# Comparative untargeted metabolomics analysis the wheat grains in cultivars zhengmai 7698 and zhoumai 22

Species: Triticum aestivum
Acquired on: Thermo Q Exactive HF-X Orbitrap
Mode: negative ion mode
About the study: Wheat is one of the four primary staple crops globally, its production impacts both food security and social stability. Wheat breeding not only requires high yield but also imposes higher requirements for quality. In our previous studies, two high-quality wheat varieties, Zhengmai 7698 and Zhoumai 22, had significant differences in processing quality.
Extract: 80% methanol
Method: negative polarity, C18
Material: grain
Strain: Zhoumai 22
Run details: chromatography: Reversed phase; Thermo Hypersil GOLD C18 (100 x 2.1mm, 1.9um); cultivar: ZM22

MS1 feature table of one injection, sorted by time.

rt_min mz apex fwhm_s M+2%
6.49 358.1309 1.5e6 3 -
6.49 691.3918 1.4e6 2 -
6.50 223.0281 8.1e6 13 -
6.50 355.0006 4.5e6 49 -
6.50 239.0596 4.3e6 13 -
6.50 663.3605 3.1e6 5 -
6.50 432.9924 2.5e6 65 -
6.51 344.1151 2.0e6 3 -
6.52 375.2653 6.1e6 4 -
6.52 334.1704 3.1e6 5 -
6.52 341.1971 2.0e6 5 -
6.52 359.2812 1.6e6 4 -
6.53 349.2003 1.9e6 8 -
6.53 393.2763 1.8e6 3 -
6.53 236.9791 1.6e6 11 -
6.53 502.9954 1.4e6 37 -
6.53 629.0255 1.4e6 32 -
6.54 615.0488 1.4e6 26 -
6.54 535.0018 1.3e6 32 -
6.54 525.3054 1.3e6 2 -
6.55 333.1686 9.6e6 4 -
6.55 267.1967 3.6e6 4 -
6.55 256.1919 3.0e6 4 -
6.55 571.3110 1.9e6 5 -
6.55 315.1580 1.9e6 3 -
6.55 401.1562 1.8e6 3 -
6.55 293.2125 1.7e6 4 -
6.56 394.9761 2.9e6 5 -
6.56 330.9823 2.7e6 40 -
6.56 511.0206 2.1e6 46 -
6.56 601.0322 1.8e6 35 -
6.56 173.1177 1.7e6 3 -
6.56 397.1668 1.6e6 2 -
6.56 515.1855 1.3e6 3 -
6.57 423.2870 7.4e6 4 -
6.57 373.3074 2.2e6 4 -
6.57 531.0278 2.1e6 48 -
6.57 209.1292 2.0e6 3 -
6.57 237.1495 2.0e6 4 -
6.57 649.3814 1.6e6 3 -
6.58 377.2813 3.4e6 5 -
6.59 505.3393 2.0e6 11 -
6.59 373.0454 1.3e6 5 -
6.60 514.2847 7.3e6 5 -
6.60 289.1811 5.2e6 6 -
6.60 353.2336 1.9e6 9 -
6.60 545.0447 1.3e6 24 -
6.61 361.2865 9.8e6 5 -
6.61 331.1529 3.6e6 4 -
6.61 268.1921 3.4e6 4 -
6.61 377.1586 2.8e6 4 -
6.62 381.2264 4.9e6 5 -
6.62 425.3028 2.9e6 4 -
6.62 255.0794 2.7e6 4 -
6.62 487.2373 1.9e6 5 -
6.63 291.1968 2.9e6 7 -
6.63 513.1700 2.9e6 5 -
6.63 185.1177 2.3e6 5 -
6.63 581.1578 1.7e6 5 -
6.63 412.9858 1.7e6 46 -
6.63 211.1336 1.4e6 3 -
6.64 347.1842 6.6e6 4 -
6.64 445.1826 4.6e6 5 -
6.64 331.1894 4.6e6 6 -
6.64 209.1180 4.3e6 5 -
6.64 394.8909 1.6e6 87 -
6.65 236.1053 8.0e6 4 -
6.65 221.1546 6.1e6 4 -
6.65 220.1466 3.5e6 4 -
6.65 197.0026 1.3e6 6 -
6.66 361.1637 6.7e6 4 -
6.66 255.1215 4.0e6 4 -
6.66 195.1386 3.6e6 4 -
6.66 239.1288 3.1e6 5 -
6.66 539.0148 1.4e6 31 -
6.66 429.1510 1.4e6 4 -
6.66 265.1485 1.3e6 15 -
6.67 187.1334 6.7e6 4 -
6.67 515.1861 1.8e6 5 -
6.67 307.1166 1.4e6 2 -
6.68 269.0458 5.1e6 4 -
6.68 447.1986 3.1e6 5 -
6.69 443.1667 2.4e6 5 -
6.69 343.2492 2.0e6 15 -
6.69 301.1212 1.7e6 4 -
6.69 327.0876 1.7e6 3 -
6.70 329.1737 5.9e6 5 -
6.70 369.2284 4.5e6 5 -
6.70 223.1337 2.5e6 4 -
6.70 511.1541 1.9e6 5 -
6.70 437.2159 1.9e6 4 -
6.71 352.2496 2.2e6 5 -
6.73 243.1602 9.4e6 4 -
6.73 412.9669 6.5e6 4 -
6.73 265.1418 5.4e6 4 -
6.73 346.9753 1.7e6 4 -
6.73 399.3231 1.4e6 4 -
6.74 459.2030 7.2e6 4 -
6.74 526.8332 5.6e6 4 -
6.74 528.8310 2.9e6 4 -
6.74 524.8348 2.5e6 5 -
6.74 287.1867 1.9e6 4 -
6.74 384.1668 1.4e6 4 -
6.75 331.2493 3.4e6 5 -
6.76 431.2654 5.2e6 5 -
6.78 390.2402 3.3e6 4 -
6.78 283.0614 2.8e6 4 -
6.78 349.2001 2.6e6 5 -
6.78 377.2812 2.2e6 4 -
6.79 251.1653 2.0e6 8 -
6.79 227.1651 1.7e6 6 -
6.79 328.2213 1.6e6 6 -
6.81 295.1916 5.3e6 5 -
6.81 249.1496 2.1e6 6 -
6.82 270.2077 4.2e6 4 -
6.82 291.1605 2.6e6 4 -
6.82 287.1265 2.2e6 4 -
6.82 373.3074 1.9e6 4 -
6.82 255.0664 1.8e6 4 -
6.84 361.2864 8.7e6 4 -
6.84 353.1139 2.5e6 4 -
6.84 425.3026 2.3e6 4 -
6.85 417.2031 4.2e6 4 -
6.85 349.2154 4.0e6 4 -
6.86 315.2542 2.0e6 8 -
6.88 232.9842 2.4e6 5 -
6.88 267.1603 2.0e6 5 -
6.89 187.1334 1.8e6 5 -
6.90 387.2754 3.1e6 5 -
6.90 397.2597 2.1e6 5 -
6.91 517.2011 6.6e6 4 -
6.91 585.1888 4.5e6 4 -
6.91 653.1767 2.1e6 5 -
6.91 371.1972 1.7e6 4 -
6.91 295.2278 1.5e6 4 -
6.92 245.0819 9.3e6 4 -
6.92 443.1964 1.6e6 4 -
6.92 511.1841 1.5e6 4 -
6.94 277.1422 1.6e6 5 -
6.94 323.2228 1.4e6 6 -
6.96 366.2651 2.3e6 5 -
6.99 341.2698 5.6e6 5 -
6.99 501.3070 1.5e6 6 -
7.00 409.2574 1.9e6 5 -
7.02 257.1759 2.8e6 4 -
7.02 279.1579 1.7e6 4 -
7.03 237.1165 4.1e6 4 -
7.04 447.1982 4.0e6 7 -
7.04 333.2051 3.8e6 5 -
7.04 515.1854 2.6e6 8 -
7.04 223.1701 1.4e6 4 -
7.06 462.9638 7.4e6 4 -
7.06 543.2969 6.4e6 5 -
7.06 498.2899 4.5e6 5 -
7.06 395.2052 1.9e6 9 -
7.06 269.1313 1.6e6 5 -
7.08 313.0787 1.9e6 5 -
7.11 417.2286 4.7e6 5 -
7.11 243.1965 3.7e6 5 -
7.11 264.9906 2.5e6 6 -
7.11 439.2106 1.5e6 4 -
7.11 357.2650 1.4e6 6 -
7.12 537.2721 2.2e6 5 -
7.12 396.2428 1.8e6 4 -
7.13 293.1761 3.7e6 5 -
7.17 371.2917 2.8e6 5 -
7.17 353.2335 2.1e6 8 -
7.18 325.2385 1.5e6 8 -
7.18 583.1732 1.5e6 6 -
7.18 367.1497 1.3e6 4 -
7.19 850.5178 2.4e6 40 -
7.20 288.0855 3.3e6 4 -
7.20 293.2124 2.4e6 13 -
7.20 277.1810 2.3e6 5 -
7.20 356.0729 2.0e6 5 -
7.21 449.2140 9.8e6 4 -
7.21 335.2208 8.9e6 4 -
7.21 517.2013 6.4e6 4 -
7.21 295.2279 4.0e6 5 -
7.21 585.1890 3.8e6 4 -
7.21 183.1384 3.6e6 4 -
7.21 397.1909 2.7e6 4 -
7.21 653.1766 2.0e6 4 -
7.21 371.1973 2.0e6 4 -
7.21 287.2230 1.8e6 6 -
7.21 282.9813 1.6e6 5 -
7.21 413.2549 1.5e6 5 -
7.21 721.1640 1.3e6 4 -
7.22 277.1446 2.6e6 5 -
7.23 849.5143 4.5e6 40 -
7.23 185.0777 1.3e6 4 -
7.26 407.2805 2.7e6 5 -
7.27 449.2314 2.4e6 7 -
7.28 365.2697 5.4e6 5 -
7.28 596.3210 2.8e6 5 -
7.29 580.3262 3.2e6 6 -
7.29 397.2595 1.4e6 4 -
7.30 201.1127 2.7e6 5 -
7.31 313.2301 1.4e6 3 -
7.32 247.1703 3.0e6 4 -
